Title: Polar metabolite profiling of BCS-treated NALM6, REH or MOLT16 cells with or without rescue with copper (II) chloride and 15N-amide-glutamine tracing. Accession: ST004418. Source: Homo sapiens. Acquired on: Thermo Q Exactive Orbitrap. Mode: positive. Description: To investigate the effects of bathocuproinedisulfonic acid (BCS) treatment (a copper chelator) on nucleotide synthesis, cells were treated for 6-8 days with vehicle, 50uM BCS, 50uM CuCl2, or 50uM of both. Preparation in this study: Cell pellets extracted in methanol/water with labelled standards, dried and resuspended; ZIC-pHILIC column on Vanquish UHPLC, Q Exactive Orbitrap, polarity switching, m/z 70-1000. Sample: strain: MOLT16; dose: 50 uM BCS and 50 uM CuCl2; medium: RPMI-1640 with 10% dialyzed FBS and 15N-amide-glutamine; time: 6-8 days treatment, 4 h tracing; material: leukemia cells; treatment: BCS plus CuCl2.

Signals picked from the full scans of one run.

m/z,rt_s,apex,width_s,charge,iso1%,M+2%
329.047,636,1.3e5,21,-,-,-
421.334,636,1.1e5,149,-,-,-
560.135,636,1.0e5,10,-,-,-
335.072,637,2.2e5,16,-,-,-
248.087,637,1.9e5,10,-,-,-
406.037,637,1.2e5,21,-,-,-
194.118,637,1.1e5,320,-,-,-
220.004,637,8.4e4,15,-,-,-
153.077,639,7.9e5,10,-,-,-
85.040,639,7.7e5,10,-,-,-
139.074,639,5.2e5,10,-,-,-
164.103,639,3.8e5,6,-,-,-
111.067,639,3.6e5,12,-,-,-
97.076,639,2.6e5,21,-,-,-
116.082,639,1.5e5,12,-,-,-
165.078,639,1.3e5,12,-,-,-
130.086,639,7.7e4,10,-,-,-
111.092,640,9.0e5,6,-,-,-
128.118,640,8.7e5,6,-,-,-
196.120,640,6.5e5,4,-,-,-
115.123,642,1.1e5,21,-,-,-
237.108,643,9.7e4,19,-,-,-
339.102,645,7.2e5,22,-,-,-
295.076,645,5.2e5,10,-,-,-
306.081,645,4.3e5,33,-,-,-
232.042,645,4.2e5,15,-,-,-
420.331,645,4.0e5,422,-,-,-
367.097,645,3.9e5,44,-,-,-
280.065,645,3.4e5,13,-,-,-
347.058,645,2.8e5,22,-,-,-
390.102,645,2.2e5,10,-,-,-
317.047,645,2.2e5,13,-,-,-
214.032,645,2.0e5,12,-,-,-
408.112,645,2.0e5,30,-,-,-
189.197,645,1.4e5,75,-,-,-
626.116,645,1.4e5,9,-,-,-
444.379,645,1.3e5,148,-,-,-
234.077,645,1.3e5,25,-,-,-
460.203,645,1.2e5,119,-,-,-
467.114,645,1.1e5,16,-,-,-
164.085,645,9.9e4,15,-,-,-
302.243,645,9.3e4,19,-,-,-
431.079,645,9.1e4,15,-,-,-
138.092,645,9.0e4,502,-,-,-
130.159,645,9.0e4,104,-,-,-
128.144,645,8.9e4,12,-,-,-
423.123,645,8.6e4,30,-,-,-
433.094,645,8.2e4,25,-,-,-
128.071,645,8.2e4,25,-,-,-
397.107,645,7.6e4,9,-,-,-
159.158,645,7.5e4,16,-,-,-
242.175,645,7.3e4,13,-,-,-
262.050,646,6.0e5,15,-,-,-
118.079,646,3.1e5,15,-,-,-
721.503,646,2.0e5,22,-,-,-
203.053,646,1.9e5,10,-,-,-
397.164,646,1.8e5,35,-,-,-
157.080,646,1.1e5,30,-,-,-
194.085,646,1.0e5,113,-,-,-
360.091,646,1.0e5,9,-,-,-
394.077,646,1.0e5,61,-,-,-
461.358,646,9.8e4,33,-,-,-
517.130,646,9.5e4,30,-,-,-
430.107,646,9.4e4,16,-,-,-
119.090,646,9.3e4,18,-,-,-
507.103,646,9.2e4,6,-,-,-
377.165,646,8.3e4,21,-,-,-
99.055,648,4.6e5,9,-,-,-
103.087,648,3.1e5,6,-,-,-
394.096,648,1.1e5,35,-,-,-
87.092,649,4.2e5,6,-,-,-
448.063,649,1.1e5,7,-,-,-
329.060,651,5.9e5,37,1,15,-
447.066,651,4.2e5,12,-,-,-
598.000,651,3.8e5,15,1,33,-
342.042,651,3.1e5,15,-,-,-
289.066,651,2.5e5,15,-,-,-
385.026,651,2.3e5,12,-,-,-
324.058,651,2.2e5,12,-,-,-
346.075,651,1.8e5,43,-,-,-
261.021,651,1.5e5,7,-,-,-
448.106,651,1.2e5,9,-,-,-
166.065,651,1.0e5,18,-,-,-
299.036,651,8.5e4,6,-,-,-
160.133,651,7.8e4,113,-,-,-
418.096,651,7.6e4,9,-,-,-
307.025,651,7.4e4,7,-,-,-
360.053,652,3.5e5,22,-,-,-
273.036,652,1.9e5,16,-,-,-
459.074,652,1.8e5,25,-,-,-
146.165,652,1.6e5,15,-,-,-
150.998,652,1.6e5,12,-,-,-
246.000,652,1.2e5,28,-,-,-
281.037,652,1.1e5,13,-,-,-
410.121,652,9.9e4,16,-,-,-
358.075,652,9.5e4,16,-,-,-
449.089,652,8.4e4,10,-,-,-
325.063,652,8.1e4,13,-,-,-
388.047,652,8.0e4,24,-,-,-
392.101,654,5.0e5,16,-,-,-
